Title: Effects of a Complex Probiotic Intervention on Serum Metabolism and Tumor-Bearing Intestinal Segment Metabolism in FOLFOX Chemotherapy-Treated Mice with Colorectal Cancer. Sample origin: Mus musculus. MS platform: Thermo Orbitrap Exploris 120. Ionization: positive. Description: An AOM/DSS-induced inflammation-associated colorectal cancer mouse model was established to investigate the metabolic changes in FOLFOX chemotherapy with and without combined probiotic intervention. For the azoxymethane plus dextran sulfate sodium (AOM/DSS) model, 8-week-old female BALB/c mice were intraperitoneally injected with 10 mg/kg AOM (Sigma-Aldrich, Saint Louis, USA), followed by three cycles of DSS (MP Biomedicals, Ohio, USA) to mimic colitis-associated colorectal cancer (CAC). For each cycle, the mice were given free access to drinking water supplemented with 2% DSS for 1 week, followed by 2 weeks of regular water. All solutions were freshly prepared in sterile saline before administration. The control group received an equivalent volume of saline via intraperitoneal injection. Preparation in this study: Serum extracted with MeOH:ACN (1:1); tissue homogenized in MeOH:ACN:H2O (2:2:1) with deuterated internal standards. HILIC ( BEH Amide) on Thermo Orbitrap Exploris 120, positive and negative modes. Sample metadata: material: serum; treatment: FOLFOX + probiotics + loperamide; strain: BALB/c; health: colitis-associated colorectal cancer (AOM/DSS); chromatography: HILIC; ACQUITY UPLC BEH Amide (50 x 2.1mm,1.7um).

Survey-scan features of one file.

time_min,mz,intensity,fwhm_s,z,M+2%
2.14,296.064,1.5e5,3,-,-
2.14,186.112,1.3e5,6,-,-
2.14,101.107,8.4e4,12,-,-
2.14,127.087,8.3e4,18,-,-
2.15,108.056,2.0e6,10,-,-
2.15,382.259,2.7e5,3,1,-
2.15,578.322,2.6e5,3,-,-
2.15,510.320,2.2e5,3,-,-
2.15,149.071,1.1e5,32,-,-
2.15,230.248,6.7e4,19,-,-
2.15,172.153,6.3e4,30,-,-
2.15,299.118,6.2e4,3,-,-
2.15,227.162,6.1e4,39,-,-
2.16,806.569,2.0e6,3,1,20
2.16,536.335,1.3e6,3,1,-
2.16,130.097,1.1e6,7,-,-
2.16,500.277,1.1e6,3,1,-
2.16,782.569,1.0e6,10,1,-
2.16,834.601,7.6e5,10,1,17
2.16,150.064,4.9e5,27,-,-
2.16,811.605,4.5e5,10,-,-
2.16,273.048,3.7e5,4,-,-
2.16,274.201,3.4e5,4,-,-
2.16,344.243,1.4e5,3,-,-
2.16,832.585,1.2e5,8,-,-
2.16,780.552,9.9e4,5,-,-
2.16,813.620,9.2e4,7,-,-
2.16,216.113,8.8e4,4,-,-
2.16,199.087,6.7e4,4,-,-
2.16,233.092,6.3e4,6,-,-
2.17,160.133,7.7e5,4,1,-
2.17,316.144,3.3e5,4,-,-
2.17,257.074,2.3e5,3,-,-
2.17,738.448,2.2e5,11,2,-
2.17,508.340,1.9e5,3,-,-
2.17,760.462,1.7e5,10,2,-
2.17,554.381,1.6e5,3,-,-
2.17,166.038,1.5e5,27,-,-
2.17,496.302,5.0e4,4,-,-
2.18,358.259,2.8e6,3,1,-
2.18,333.171,4.0e5,4,-,-
2.18,284.186,1.2e5,4,-,-
2.18,203.022,1.1e5,3,-,-
2.20,426.321,2.3e6,4,1,4
2.20,512.335,1.9e6,4,1,5
2.20,538.350,4.7e5,3,-,-
2.20,355.263,4.5e5,4,1,-
2.20,373.274,4.5e5,4,1,-
2.20,99.092,3.2e5,12,-,-
2.20,782.475,1.3e5,10,2,-
2.20,259.115,1.1e5,4,-,-
2.20,391.284,9.7e4,14,-,-
2.20,237.133,5.8e4,3,-,-
2.21,534.319,6.2e5,4,-,-
2.21,498.319,4.9e5,3,-,-
2.21,139.048,2.8e5,21,-,-
2.21,342.227,1.7e5,3,-,-
2.21,372.274,7.5e4,7,-,-
2.21,113.107,5.5e4,27,-,-
2.22,185.071,3.3e5,5,-,-
2.22,202.098,2.6e5,5,-,-
2.22,376.142,9.3e4,5,-,-
2.22,576.330,6.9e4,4,-,-
2.23,146.027,6.9e5,4,-,-
2.23,180.102,2.7e5,4,-,-
2.23,458.348,2.4e5,3,-,-
2.23,356.243,1.4e5,4,-,-
2.23,204.077,9.8e4,30,-,-
2.23,624.315,8.7e4,4,-,-
2.23,118.069,7.4e4,30,-,-
2.23,134.118,6.7e4,5,-,-
2.24,205.097,2.9e5,4,-,-
2.24,318.210,1.1e5,4,-,-
2.24,680.304,8.8e4,3,-,-
2.24,217.107,5.8e4,28,-,-
2.26,330.227,9.1e5,4,1,-
2.26,131.082,5.4e5,28,-,-
2.26,272.186,1.7e5,5,-,-
2.26,527.661,1.2e5,6,3,-
2.26,199.108,9.1e4,29,-,-
2.26,512.985,7.3e4,5,3,-
2.26,280.163,7.1e4,29,-,-
2.26,195.113,5.3e4,7,-,-
2.26,468.389,5.2e4,33,-,-
2.27,108.056,2.9e6,16,1,-
2.27,282.049,2.6e6,4,1,6
2.27,266.075,2.6e6,4,1,-
2.27,130.098,1.4e6,6,1,-
2.27,220.137,1.1e6,3,-,-
2.27,509.160,5.4e5,3,-,-
2.27,97.040,5.3e5,23,-,-
2.27,70.029,4.1e5,29,-,-
2.27,211.063,3.8e5,4,-,-
2.27,81.045,3.5e5,34,-,-
2.27,203.110,3.3e5,2,-,-
2.27,196.034,3.2e5,4,-,-
2.27,169.061,2.9e5,33,-,-
2.27,538.387,2.7e5,4,-,-
2.27,172.097,1.3e5,4,-,-
2.27,557.012,1.3e5,6,3,-
2.27,114.128,1.2e5,4,-,-
2.27,357.152,1.2e5,4,-,-
2.27,283.033,1.1e5,4,-,-
2.27,542.338,1.1e5,6,3,-
2.27,367.026,7.7e4,4,-,-
2.27,305.014,7.7e4,3,-,-
2.27,148.039,7.3e4,30,-,-
2.27,552.330,7.0e4,4,-,-
2.27,88.112,6.3e4,24,-,-
2.27,351.052,5.4e4,4,-,-
2.27,302.146,5.2e4,3,-,-
2.28,194.037,1.0e6,4,-,-
2.28,144.066,4.0e5,15,-,-
2.28,474.225,3.4e5,4,-,-
2.28,102.066,3.1e5,16,-,-
2.28,267.059,3.0e5,4,-,-
2.28,152.071,2.4e5,21,-,-
2.28,87.055,2.4e5,32,-,-
2.28,100.076,1.2e5,32,-,-
2.28,206.118,1.2e5,4,-,-
2.28,586.362,1.1e5,6,-,-
2.28,571.687,9.4e4,7,3,-
2.28,245.077,8.7e4,3,-,-
2.28,343.045,7.1e4,3,-,-
2.28,346.019,5.3e4,4,-,-
2.29,402.285,6.2e5,3,-,-
2.29,400.269,2.3e5,4,-,-
2.29,150.077,9.6e4,4,-,-
2.29,804.488,8.2e4,13,2,-
2.29,826.501,7.6e4,9,2,-
2.30,175.063,3.9e5,3,-,-
2.30,328.212,1.3e5,3,-,-
2.30,776.582,7.3e4,4,-,-
2.30,412.306,6.0e4,3,-,-
2.30,586.697,5.2e4,10,-,-
2.30,848.513,5.1e4,6,2,-
2.32,498.356,7.8e5,3,-,-
2.32,359.229,6.6e5,4,-,-
2.32,258.170,5.3e5,7,-,-
2.32,236.165,1.5e5,5,-,-
2.32,285.131,1.4e5,3,-,-
2.33,258.109,4.5e5,4,-,-
2.33,126.066,3.4e5,6,-,-
2.33,139.915,8.7e4,28,-,-
2.33,120.056,7.9e4,28,-,-
2.33,398.254,7.0e4,4,-,-
2.33,119.064,6.6e4,12,-,-
2.34,845.675,2.9e5,3,1,-
2.34,87.092,2.3e5,10,-,-
2.34,151.087,1.3e5,16,-,-
2.34,216.077,1.1e5,13,-,-
2.34,359.150,1.0e5,5,-,-
2.34,478.198,7.5e4,14,-,-
2.34,123.941,5.4e4,24,-,-
2.36,177.102,2.2e6,3,1,-
2.36,129.102,4.9e5,3,-,-
2.36,108.048,1.1e5,3,-,-
2.36,141.066,5.8e4,28,-,-
2.36,601.038,5.6e4,9,3,-
2.37,402.285,5.6e5,5,1,-
2.37,146.118,2.9e5,4,-,-
2.37,176.082,2.7e5,5,-,-
2.37,817.644,2.0e5,3,1,-
2.37,316.212,1.6e5,6,-,-
2.37,259.174,8.3e4,6,-,-
2.37,196.094,7.8e4,4,-,-
2.37,139.098,7.7e4,5,-,-
2.37,156.102,6.8e4,5,-,-
2.37,412.267,5.1e4,8,-,-
2.38,130.098,1.9e6,3,1,-
2.38,260.053,4.6e5,9,1,8
2.38,112.087,3.7e5,5,-,-
2.38,263.139,2.1e5,3,-,-
2.38,365.134,1.2e5,3,-,-
2.38,203.093,9.2e4,19,-,-
2.38,174.112,6.9e4,4,-,-
2.38,168.074,6.9e4,23,-,-
2.39,280.154,2.7e6,3,1,-
2.39,248.103,1.3e5,9,-,-
2.39,270.113,5.4e4,3,-,-
2.41,244.079,7.7e5,8,1,-
2.41,332.243,3.4e5,3,-,-
2.41,204.086,2.2e5,8,-,-
2.41,115.087,7.9e4,29,-,-
2.42,192.113,1.8e6,5,1,-
2.42,191.095,3.3e5,5,-,-
2.42,245.099,1.7e5,4,-,-
2.42,789.613,1.2e5,3,-,-
2.42,146.060,1.0e5,7,-,-
2.42,154.061,8.4e4,4,-,-
2.42,222.097,8.0e4,9,-,-
2.42,176.147,7.8e4,3,-,-
2.42,279.038,7.5e4,6,-,-
2.42,223.118,7.4e4,3,-,-
2.42,186.076,7.2e4,10,-,-
2.42,188.092,6.3e4,4,-,-
2.42,138.055,5.1e4,19,-,-
2.43,175.087,2.0e6,5,1,-
2.43,172.063,1.0e6,5,-,-
2.43,326.146,3.3e5,3,-,-
2.43,388.216,2.8e5,4,-,-
2.43,155.060,2.1e5,5,-,-
2.43,345.135,2.1e5,4,-,-
2.43,174.067,1.4e5,9,-,-
2.43,229.155,9.7e4,10,-,-
2.43,156.068,9.1e4,4,-,-
2.43,187.097,8.6e4,5,-,-
2.43,85.029,8.1e4,4,-,-
2.43,268.152,8.0e4,3,-,-
2.43,174.079,7.3e4,29,-,-
2.43,171.055,6.1e4,5,-,-
2.44,374.254,8.6e5,3,1,-
2.44,83.060,7.8e5,28,-,-
2.44,259.069,1.7e5,10,-,-
2.44,238.093,1.6e5,4,-,-
2.44,263.175,1.5e5,12,-,-
2.44,100.112,1.2e5,32,-,-
2.44,224.113,1.2e5,3,-,-
2.44,330.228,1.0e5,5,-,-
2.44,262.069,9.0e4,3,-,-
2.44,364.854,7.7e4,3,-,-
2.44,495.296,7.0e4,4,-,-
2.44,195.123,6.7e4,30,-,-
2.44,758.222,6.4e4,7,1,-
2.44,583.255,6.1e4,4,-,-
2.44,205.983,5.4e4,9,-,-
2.44,133.043,5.1e4,5,-,-
2.45,347.150,8.8e5,4,1,-
2.45,319.165,7.2e5,3,-,-
2.45,158.154,1.6e5,19,-,-
2.45,104.992,1.1e5,18,-,-
2.45,288.253,1.1e5,5,-,-
2.45,160.097,1.0e5,3,-,-
2.45,155.129,9.4e4,28,-,-
2.45,138.077,8.8e4,30,-,-
2.45,362.161,7.6e4,5,-,-
2.45,190.009,6.9e4,8,-,-
2.45,276.049,6.7e4,3,-,-
2.45,260.076,6.5e4,4,-,-
2.45,169.170,6.2e4,46,-,-
2.45,185.092,5.5e4,11,-,-
2.45,198.051,5.4e4,8,-,-
2.45,144.113,5.0e4,14,-,-
2.47,361.274,2.8e6,3,1,-
2.47,621.303,2.5e6,3,1,-
2.47,603.293,1.3e6,3,-,-
2.47,638.330,1.0e6,3,-,-
2.47,643.286,6.8e5,3,-,-
2.47,110.071,5.3e5,29,1,-
2.47,386.200,3.4e5,4,-,-
2.47,90.091,3.3e5,34,-,-
2.47,184.073,2.8e5,11,-,-
2.47,166.086,2.0e5,5,-,-
2.47,118.123,1.1e5,5,-,-
2.47,71.068,7.0e4,29,-,-
2.47,206.093,5.9e4,29,-,-
2.48,204.123,5.8e5,3,-,-
2.48,341.305,3.9e5,2,-,-
2.48,114.091,2.7e5,33,-,-
2.48,226.105,2.1e5,3,-,-
2.48,153.063,2.0e5,28,-,-
2.48,326.217,1.5e5,4,-,-
2.48,170.129,1.3e5,14,-,-
2.48,187.048,1.3e5,16,-,-
2.48,372.238,1.3e5,4,-,-
2.48,328.212,6.4e4,4,-,-
2.48,116.107,5.7e4,27,-,-
2.48,162.055,5.5e4,10,-,-
2.49,152.079,2.3e5,10,-,-
2.49,120.102,9.0e4,7,-,-
2.49,169.037,5.8e4,23,-,-
2.49,250.178,5.1e4,23,-,-
2.51,144.982,2.0e5,16,-,-
2.51,146.980,9.2e4,23,-,-
2.51,311.208,5.6e4,10,-,-
2.52,300.181,3.5e5,3,-,-
2.53,227.086,1.0e6,3,-,-
2.53,243.060,8.2e5,3,-,-
2.53,282.191,3.2e5,4,-,-
2.53,344.139,1.0e5,4,-,-
2.53,188.176,6.5e4,13,-,-
2.53,141.102,5.7e4,16,-,-
2.53,384.184,5.5e4,3,-,-
2.54,302.196,3.2e6,3,1,2
2.54,643.286,2.6e6,3,-,-
2.54,140.002,1.6e6,17,-,-
2.54,659.258,1.5e6,4,-,-
2.54,361.274,1.3e6,3,-,-
2.54,220.108,1.3e6,5,1,-
2.54,70.065,1.2e6,33,-,-
2.54,113.071,8.2e5,33,-,-
2.54,244.154,8.0e5,4,1,-
2.54,112.059,4.7e5,19,-,-
2.54,129.066,4.3e5,32,-,-
2.54,122.081,4.2e5,11,-,-
2.54,645.301,3.6e5,3,1,-
2.54,98.071,3.1e5,12,-,-
2.54,89.071,2.8e5,9,-,-
2.54,136.062,2.6e5,23,-,-
2.54,237.098,2.0e5,5,-,-
2.54,163.050,1.9e5,33,-,-
2.54,200.997,1.8e5,15,-,-
2.54,142.086,1.7e5,7,-,-
2.54,246.134,1.3e5,19,-,-
2.54,216.123,1.3e5,15,-,-
2.54,315.109,1.1e5,4,-,-
2.54,139.061,9.8e4,29,-,-
2.54,200.128,9.7e4,4,-,-
2.54,141.139,8.8e4,28,-,-
2.54,106.086,8.6e4,9,-,-
2.54,198.112,7.7e4,4,-,-
2.54,124.051,7.4e4,9,-,-
2.54,211.107,6.0e4,4,-,-
2.54,141.077,5.8e4,11,-,-
2.54,117.102,5.8e4,16,-,-
2.54,280.103,5.6e4,14,-,-
2.54,268.129,5.3e4,4,-,-
2.55,601.335,2.6e6,3,1,-
2.55,238.165,1.2e6,3,1,-
2.55,127.098,7.0e5,16,1,-
2.55,89.035,7.0e5,7,-,-
2.55,74.071,6.2e5,3,-,-
2.55,360.184,4.5e5,3,-,-
2.55,256.097,4.0e5,3,1,-
2.55,104.071,2.6e5,32,-,-
2.55,165.066,2.5e5,32,-,-
2.55,205.061,2.4e5,8,-,-
2.55,129.102,2.2e5,10,-,-
2.55,82.053,8.9e4,28,-,-
2.55,207.076,8.9e4,9,-,-
2.55,105.066,8.8e4,20,-,-
2.55,166.107,8.5e4,4,-,-
2.55,103.087,8.4e4,28,-,-
2.55,198.124,8.0e4,28,-,-
2.55,225.207,7.8e4,29,-,-
2.55,191.105,7.5e4,6,-,-
2.55,234.087,6.6e4,12,-,-
2.55,206.069,6.5e4,6,-,-
2.55,228.027,5.2e4,6,-,-
2.55,429.211,5.2e4,25,-,-
2.57,192.102,8.2e5,3,-,-
2.57,231.091,1.3e5,4,-,-
2.57,217.097,1.1e5,4,-,-
2.57,193.097,9.7e4,8,-,-
2.57,171.113,7.8e4,16,-,-
2.57,168.077,7.6e4,5,-,-
2.57,281.090,5.6e4,28,-,-
2.58,579.293,2.1e6,3,1,-
2.58,175.119,1.3e6,3,1,-
2.58,597.303,1.2e6,2,1,-
2.58,194.139,1.1e6,3,-,-
2.58,158.118,7.0e5,3,-,-
2.58,191.081,5.2e5,4,-,-
2.58,619.286,4.7e5,3,1,-
2.58,203.081,3.5e5,6,-,-
2.58,290.160,2.3e5,4,-,-
2.58,375.098,2.2e5,4,-,-
2.58,107.049,2.2e5,33,-,-
2.58,302.063,2.0e5,3,-,-
2.58,359.124,1.9e5,4,-,-
2.58,233.063,1.5e5,5,-,-
2.58,337.274,1.4e5,4,-,-
2.58,176.071,1.2e5,9,-,-
2.58,286.090,1.1e5,4,-,-
2.58,156.077,1.0e5,6,-,-
2.58,304.061,6.4e4,3,-,-
2.58,430.162,6.0e4,4,-,-
2.58,506.278,5.8e4,19,-,-
2.58,288.087,5.3e4,4,-,-
2.59,345.087,9.4e5,3,1,-
2.59,369.112,5.3e5,2,-,-
2.59,264.054,4.0e5,3,-,-
2.59,103.054,3.9e5,3,-,-
2.59,210.050,3.8e5,3,-,-
2.59,573.303,3.5e5,2,-,-
2.59,248.077,2.6e5,3,-,-
2.59,149.060,2.4e5,3,-,-
2.59,131.049,2.3e5,3,-,-
2.59,245.060,2.1e5,3,-,-
2.59,282.027,2.1e5,4,-,-
2.59,286.036,1.4e5,3,-,-
2.59,167.083,1.3e5,3,-,-
2.59,284.022,1.1e5,3,-,-
2.59,111.016,9.4e4,3,-,-
2.59,226.024,9.2e4,3,-,-
2.59,213.064,7.6e4,4,-,-
2.59,190.086,7.5e4,3,-,-
2.60,549.176,1.6e5,2,-,-
2.60,387.085,1.1e5,3,-,-
2.60,147.117,1.0e5,10,-,-
2.60,527.434,5.5e4,8,-,-
2.61,243.183,2.9e6,3,1,36
2.61,270.202,2.6e6,3,1,-
2.61,484.229,1.1e5,3,-,-
2.61,546.283,1.0e5,11,-,-
2.61,556.442,7.2e4,11,-,-
2.61,358.168,7.0e4,5,-,-
2.61,612.183,6.8e4,12,-,-
2.61,615.487,5.7e4,36,-,-
2.62,207.207,8.0e5,3,1,-
